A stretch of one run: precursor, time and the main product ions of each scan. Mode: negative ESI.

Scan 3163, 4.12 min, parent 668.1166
          m/z    intensidad
      164.072           100
      262.050             9
      367.109            50

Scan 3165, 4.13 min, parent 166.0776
          m/z    intensidad
       74.010            50
      103.052           100
      105.062           100
      121.033            50

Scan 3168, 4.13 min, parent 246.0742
          m/z    intensidad
       59.011             5
       72.011            28
       85.006            15
       91.055            15
      103.052            68
      147.047           100
      164.072            90

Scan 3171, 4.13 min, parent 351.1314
          m/z    intensidad
      103.056             7
      147.047            28
      164.070           100

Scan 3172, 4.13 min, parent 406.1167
          m/z    intensidad
       72.009             5
       74.024             4
      103.055             5
      116.050            10
      147.047            24
      159.089            10
      164.072           100
      203.083            65
      241.037            15

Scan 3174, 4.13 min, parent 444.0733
          m/z    intensidad
      130.064             5
      203.085             6
      241.040           100

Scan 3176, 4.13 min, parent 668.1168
          m/z    intensidad
      164.070           100
      262.050             8
      367.101            53

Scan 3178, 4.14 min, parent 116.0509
          m/z    intensidad
      116.052           100

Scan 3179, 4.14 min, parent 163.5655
          m/z    intensidad
       72.009            51
       77.041            15
       91.055             7
      103.055           100
      147.042            17

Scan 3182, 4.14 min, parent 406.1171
          m/z    intensidad
      116.052            13
      142.067             4
      147.045            15
      159.092             6
      164.072           100
      203.081            62
      241.039            17

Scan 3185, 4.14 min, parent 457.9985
          m/z    intensidad
      164.070           100
      241.033            20
      262.041             6

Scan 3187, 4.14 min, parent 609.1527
          m/z    intensidad
      164.072           100
      203.081            60
      241.037            63
      367.107            30
      406.105            62
      444.076             5

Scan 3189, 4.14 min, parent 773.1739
          m/z    intensidad
      164.072            57
      367.101           100
      605.318             4
      635.333             8

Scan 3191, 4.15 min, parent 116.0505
          m/z    intensidad
      116.056           100

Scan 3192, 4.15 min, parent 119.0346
          m/z    intensidad
       59.014           100

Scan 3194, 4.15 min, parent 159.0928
          m/z    intensidad
       59.013           100
       61.020             6

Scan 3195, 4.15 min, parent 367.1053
          m/z    intensidad
       72.009             5
      103.055             7
      147.044            29
      164.070           100

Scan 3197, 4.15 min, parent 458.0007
          m/z    intensidad
       59.014             5
      147.044             7
      164.070           100
      203.083             8
      241.033             5

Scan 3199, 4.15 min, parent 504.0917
          m/z    intensidad
      147.049             4
      164.070            99
      203.081            61
      241.039           100
      406.111            13

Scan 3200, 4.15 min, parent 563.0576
          m/z    intensidad
      164.073           100
      203.083            10
      241.031             6
      262.050            12
      367.104            18

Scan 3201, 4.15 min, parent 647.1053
          m/z    intensidad
      156.990            15
      164.070            72
      241.037           100
      262.055             7
      352.939             5
      367.109            20
      444.076            41

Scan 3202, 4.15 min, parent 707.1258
          m/z    intensidad
      156.981             5
      156.988             5
      164.072           100
      203.081            29
      240.290             5
      241.035            74
      242.040             5
      262.046            11
      367.104            83
      368.101             8
      406.105            72
      444.061            93
      445.083             8
      647.103            11

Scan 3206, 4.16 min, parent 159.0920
          m/z    intensidad
       59.014           100
       61.017             9

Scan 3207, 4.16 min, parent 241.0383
          m/z    intensidad
       59.015            17
      129.056            10
      130.069           100
      148.051             7
      157.080             7
      158.055             7
      165.078             7

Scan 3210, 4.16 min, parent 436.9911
          m/z    intensidad
      130.064            17
      241.035           100

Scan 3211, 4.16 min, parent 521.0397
          m/z    intensidad
      241.037           100
      242.044             5
      521.040            17

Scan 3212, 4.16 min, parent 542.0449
          m/z    intensidad
      164.072            10
      241.035           100
      242.040             6
      246.066             5
      444.076             6
      521.027             5

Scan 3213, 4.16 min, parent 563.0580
          m/z    intensidad
      164.070           100
      241.040             5
      262.046            12
      367.107            15

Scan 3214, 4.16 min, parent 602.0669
          m/z    intensidad
      164.068           100
      203.087            25
      241.040            99
      262.050            16
      301.055             6
      339.012             8
      367.104            12
      406.111            24
      444.070            37

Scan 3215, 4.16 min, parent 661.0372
          m/z    intensidad
      156.995             6
      164.070           100
      203.077             6
      241.037            24
      262.046            57
      367.101            65
      406.114             6
      444.070             7

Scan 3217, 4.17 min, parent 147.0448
          m/z    intensidad
       77.041           100

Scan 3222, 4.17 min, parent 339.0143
          m/z    intensidad
      129.061             6
      130.069            23
      130.088            11
      147.044             9
      164.072            21
      241.037           100

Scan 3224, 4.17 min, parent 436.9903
          m/z    intensidad
       59.013             4
      103.056             5
      119.035             5
      147.042            22
      164.068           100
      241.037            46

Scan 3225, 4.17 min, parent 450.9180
          m/z    intensidad
       59.014            77
      156.992           100
      241.042             4

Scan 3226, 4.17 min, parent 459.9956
          m/z    intensidad
       59.012             7
      156.988            32
      164.072           100
      165.076             4
      166.078             5

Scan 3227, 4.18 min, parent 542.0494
          m/z    intensidad
      164.070            26
      241.037           100

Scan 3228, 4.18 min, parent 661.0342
          m/z    intensidad
      156.983             9
      156.995             9
      164.070           100
      241.033            23
      262.046            99
      367.104            86

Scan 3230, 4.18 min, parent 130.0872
          m/z    intensidad
       45.003           100
       66.037           100
       66.043            33
       68.052            33
       82.070            33
      130.090           100

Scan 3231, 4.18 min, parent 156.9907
          m/z    intensidad
       59.013           100

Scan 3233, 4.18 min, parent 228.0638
          m/z    intensidad
       59.015             4
      130.086           100

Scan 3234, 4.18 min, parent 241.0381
          m/z    intensidad
      130.066            20
      130.088           100

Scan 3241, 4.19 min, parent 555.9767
          m/z    intensidad
       59.012             4
      130.086             5
      156.989            23
      164.070           100
      203.081             8
      262.046            53

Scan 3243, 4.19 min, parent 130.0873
          m/z    intensidad
       45.002            75
       66.037           100
       68.054            25
       72.012            25
       84.083            25
       88.042            50
      113.062            25
      130.091            75

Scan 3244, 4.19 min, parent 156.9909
          m/z    intensidad
       59.014           100

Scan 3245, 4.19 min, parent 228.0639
          m/z    intensidad
       59.014             4
      130.086           100

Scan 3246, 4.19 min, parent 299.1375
          m/z    intensidad
      130.086           100

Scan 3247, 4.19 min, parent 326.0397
          m/z    intensidad
       59.013             5
      130.086           100

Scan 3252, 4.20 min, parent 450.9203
          m/z    intensidad
       59.013            83
      156.992           100
      241.038             5

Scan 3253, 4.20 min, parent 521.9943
          m/z    intensidad
       59.013             8
      130.086           100
      156.989            37
      228.065            59

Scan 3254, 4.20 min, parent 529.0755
          m/z    intensidad
      130.086            81
      156.989             8
      164.070           100
      228.063            25
      262.051             6
      333.122            22

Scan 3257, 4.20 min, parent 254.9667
          m/z    intensidad
       59.013           100

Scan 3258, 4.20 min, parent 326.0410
          m/z    intensidad
       59.013             7
      130.088           100

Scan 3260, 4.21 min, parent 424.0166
          m/z    intensidad
       59.014             7
      130.086           100
      228.067             5

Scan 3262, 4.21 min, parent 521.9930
          m/z    intensidad
       59.012             6
      130.086           100
      156.990            25
      228.062            71

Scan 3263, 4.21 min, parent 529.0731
          m/z    intensidad
      130.086            82
      147.044             4
      156.990             6
      164.070           100
      228.062            49
      262.044             6
      333.122            19

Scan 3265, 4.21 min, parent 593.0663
          m/z    intensidad
      130.085            95
      156.990             8
      228.065            92
      299.134           100
      300.141             5

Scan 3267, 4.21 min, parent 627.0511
          m/z    intensidad
      130.088            51
      156.990             8
      164.070            79
      228.060            57
      262.050            39
      299.137             8
      333.116           100
      334.122             4

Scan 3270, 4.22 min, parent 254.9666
          m/z    intensidad
       59.014           100

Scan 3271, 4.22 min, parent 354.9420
          m/z    intensidad
       59.013           100
      156.990             6

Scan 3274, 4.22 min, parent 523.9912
          m/z    intensidad
       59.012            12
      130.088           100
      156.992            19
      158.989             6
      228.062            64
      230.066            14

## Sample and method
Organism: Homo sapiens
Instrument: ABI Sciex 6600 TripleTOF
Sample: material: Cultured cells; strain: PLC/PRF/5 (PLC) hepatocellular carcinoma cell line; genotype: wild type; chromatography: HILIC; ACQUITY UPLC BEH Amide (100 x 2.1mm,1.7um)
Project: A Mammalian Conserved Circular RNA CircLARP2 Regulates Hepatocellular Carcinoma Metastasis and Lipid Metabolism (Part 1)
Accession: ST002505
